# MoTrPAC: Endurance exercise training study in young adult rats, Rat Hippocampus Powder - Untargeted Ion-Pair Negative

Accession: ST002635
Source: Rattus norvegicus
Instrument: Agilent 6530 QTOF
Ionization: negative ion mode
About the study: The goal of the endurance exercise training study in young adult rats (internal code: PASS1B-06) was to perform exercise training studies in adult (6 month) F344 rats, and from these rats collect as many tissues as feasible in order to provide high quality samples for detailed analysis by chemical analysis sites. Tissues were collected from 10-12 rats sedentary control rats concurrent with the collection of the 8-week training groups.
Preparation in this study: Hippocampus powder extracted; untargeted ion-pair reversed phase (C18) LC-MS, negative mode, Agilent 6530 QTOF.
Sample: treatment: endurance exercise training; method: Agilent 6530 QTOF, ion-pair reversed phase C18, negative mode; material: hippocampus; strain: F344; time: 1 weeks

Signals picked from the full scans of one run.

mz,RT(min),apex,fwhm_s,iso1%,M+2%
846.549,16.82,1.9e3,11,-,-
874.581,16.82,1.1e3,38,-,-
871.590,16.82,9.7e2,12,-,-
1016.734,16.82,8.7e2,37,-,-
389.309,16.83,3.2e3,88,-,-
816.574,16.83,1.5e3,9,-,-
706.550,16.83,1.2e3,28,-,-
511.018,16.83,1.0e3,13,-,-
590.389,16.83,9.5e2,7,-,-
879.520,16.85,1.4e3,22,-,-
812.595,16.85,1.2e3,25,-,-
842.585,16.85,8.6e2,5,-,-
880.525,16.87,1.5e3,61,-,-
886.576,16.87,1.4e3,33,-,-
848.527,16.87,1.0e3,9,-,-
933.548,16.87,9.6e2,16,-,-
953.041,16.88,1.5e3,78,-,-
1048.470,16.88,1.4e3,32,-,-
928.536,16.88,1.4e3,22,65,-
763.585,16.88,1.3e3,24,-,-
474.978,16.88,1.1e3,39,-,-
749.620,16.88,1.0e3,6,-,-
780.561,16.88,9.8e2,18,-,-
797.558,16.88,9.8e2,11,-,-
1094.014,16.88,9.5e2,8,86,-
484.277,16.88,8.9e2,24,-,-
1083.023,16.90,1.5e3,8,129,-
613.384,16.90,1.2e3,11,-,-
992.520,16.90,8.7e2,10,-,-
1018.012,16.92,2.1e3,10,-,-
963.491,16.92,1.4e3,55,39,51
873.574,16.92,1.3e3,29,-,-
963.531,16.92,1.2e3,20,-,-
852.503,16.92,1.1e3,29,-,-
1039.016,16.92,9.7e2,11,-,-
610.410,16.92,9.5e2,12,-,-
1060.499,16.92,9.4e2,8,-,-
903.562,16.92,8.9e2,14,-,-
878.558,16.93,1.5e3,13,-,-
820.620,16.93,1.4e3,9,-,-
935.516,16.93,1.1e3,11,-,-
851.537,16.93,1.0e3,12,-,-
903.469,16.93,1.0e3,8,93,-
923.863,16.93,1.0e3,19,-,-
919.565,16.93,8.5e2,11,-,-
845.560,16.95,1.6e3,32,-,-
1018.513,16.97,3.2e3,8,-,-
736.522,16.98,1.1e3,29,-,-
652.502,17.00,2.1e3,8,45,-
817.573,17.00,1.4e3,29,-,-
359.296,17.00,1.4e3,5,-,-
614.563,17.00,1.4e3,12,-,-
611.276,17.00,1.3e3,10,-,-
731.531,17.00,1.1e3,14,-,-
834.582,17.00,1.1e3,20,-,-
834.652,17.00,1.0e3,28,-,-
735.510,17.00,9.1e2,6,-,-
636.426,17.00,8.9e2,12,-,-
532.248,17.02,3.8e3,11,41,-
649.526,17.02,3.6e3,6,45,26
535.223,17.02,3.0e3,10,38,-
895.771,17.02,2.8e3,6,62,-
428.251,17.02,2.6e3,10,-,-
510.255,17.02,2.4e3,10,37,-
756.498,17.02,1.9e3,8,62,-
465.176,17.02,1.8e3,9,-,-
507.280,17.02,1.4e3,13,-,-
561.487,17.02,1.1e3,8,-,-
836.543,17.02,1.1e3,14,-,-
1042.842,17.02,1.1e3,11,-,-
1015.829,17.02,8.8e2,6,100,-
1011.857,17.03,3.5e3,13,74,50
425.277,17.03,2.9e3,10,45,28
617.226,17.03,2.4e3,6,-,-
614.252,17.03,1.8e3,8,-,-
431.228,17.03,1.5e3,9,-,-
620.201,17.03,1.5e3,9,-,-
339.200,17.03,1.4e3,17,-,-
985.832,17.03,1.4e3,9,61,-
873.775,17.03,1.3e3,5,-,-
513.230,17.03,1.1e3,10,-,-
705.177,17.03,9.4e2,4,-,-
613.559,17.05,3.1e3,10,-,-
734.508,17.05,1.5e3,11,-,-
753.526,17.05,1.4e3,8,66,-
538.199,17.05,1.2e3,9,-,-
623.574,17.05,1.1e3,8,-,-
835.652,17.05,9.2e2,25,-,-
1029.875,17.07,3.3e3,14,90,53
958.965,17.07,1.7e3,10,100,-
889.522,17.07,1.5e3,23,-,-
570.544,17.07,9.2e2,7,-,-
947.968,17.08,1.8e3,8,86,-
957.638,17.08,1.7e3,16,105,-
955.656,17.08,1.3e3,40,-,-
957.475,17.08,1.3e3,6,141,-
1025.913,17.08,8.9e2,8,-,-
410.162,17.08,8.8e2,24,-,-
776.575,17.10,1.2e3,11,-,-
738.513,17.10,9.1e2,7,-,-
572.314,17.12,1.3e3,7,-,-
394.259,17.12,1.0e3,5,-,-
937.476,17.13,2.5e3,10,75,-
1137.514,17.15,2.2e3,11,123,-
1105.039,17.15,1.9e3,10,131,-
874.582,17.15,1.2e3,5,-,-
615.538,17.15,1.2e3,5,-,-
879.662,17.15,1.1e3,36,-,-
726.625,17.15,9.4e2,11,-,-
1116.023,17.17,1.4e3,9,-,-
1179.998,17.17,1.0e3,8,125,-
889.533,17.17,9.0e2,9,-,-
1159.000,17.18,2.7e3,11,98,-
782.551,17.18,1.8e3,22,-,-
859.542,17.18,1.2e3,10,-,-
957.546,17.18,1.2e3,36,-,-
1065.035,17.20,3.7e3,9,-,-
819.632,17.20,2.4e3,5,-,-
835.535,17.20,1.5e3,25,-,-
1065.533,17.20,1.3e3,10,-,-
446.332,17.22,2.7e3,6,-,-
935.513,17.22,1.0e3,12,-,-
957.624,17.23,2.3e3,9,-,-
820.606,17.23,2.0e3,25,-,-
750.548,17.23,1.0e3,43,-,-
848.574,17.23,1.0e3,8,-,-
923.865,17.23,1.0e3,22,-,-
836.526,17.23,9.1e2,8,-,-
409.311,17.25,2.9e3,8,39,-
941.606,17.25,1.0e3,26,-,-
337.236,17.25,9.3e2,8,-,-
837.622,17.27,1.2e3,29,-,-
1048.506,17.27,9.1e2,4,-,-
885.612,17.28,2.8e3,34,-,-
472.347,17.28,2.4e3,6,35,-
860.554,17.28,9.5e2,7,-,-
826.594,17.28,8.8e2,15,72,-
956.637,17.30,2.3e3,40,-,-
762.530,17.30,2.2e3,9,-,-
618.299,17.30,9.8e2,33,-,-
633.038,17.30,8.9e2,4,-,-
780.561,17.32,1.6e3,15,-,-
863.594,17.32,1.3e3,12,-,-
864.494,17.32,1.1e3,4,-,-
929.532,17.32,1.1e3,9,-,-
954.562,17.32,8.5e2,12,-,-
703.595,17.35,2.5e3,26,-,-
742.650,17.35,2.0e3,29,-,-
763.579,17.35,1.8e3,17,-,-
494.329,17.35,1.4e3,33,-,-
816.577,17.37,1.7e3,32,-,-
867.577,17.38,3.9e3,18,-,-
812.597,17.38,3.3e3,24,34,-
839.488,17.38,1.6e3,9,-,-
780.516,17.38,1.5e3,9,-,-
852.552,17.38,1.2e3,12,-,-
714.630,17.38,8.5e2,11,-,-
846.555,17.40,1.9e3,31,-,-
390.001,17.40,1.2e3,45,-,-
839.563,17.40,1.0e3,10,-,-
844.558,17.42,3.6e3,38,-,-
741.649,17.42,3.6e3,27,-,-
889.577,17.42,8.9e2,5,-,-
864.595,17.43,3.3e3,28,-,-
842.578,17.43,1.5e3,37,-,-
734.608,17.43,1.4e3,6,-,-
903.572,17.43,1.3e3,23,-,-
836.532,17.43,9.7e2,6,-,-
876.552,17.45,3.4e3,58,76,-
670.629,17.45,2.9e3,30,-,-
780.567,17.45,2.5e3,23,-,-
568.315,17.45,9.8e2,7,-,-
1017.601,17.45,8.6e2,32,-,-
878.516,17.47,2.5e3,55,-,-
743.641,17.47,1.4e3,29,-,-
901.590,17.47,1.3e3,26,72,-
638.982,17.47,9.9e2,10,-,-
853.557,17.47,9.2e2,16,-,-
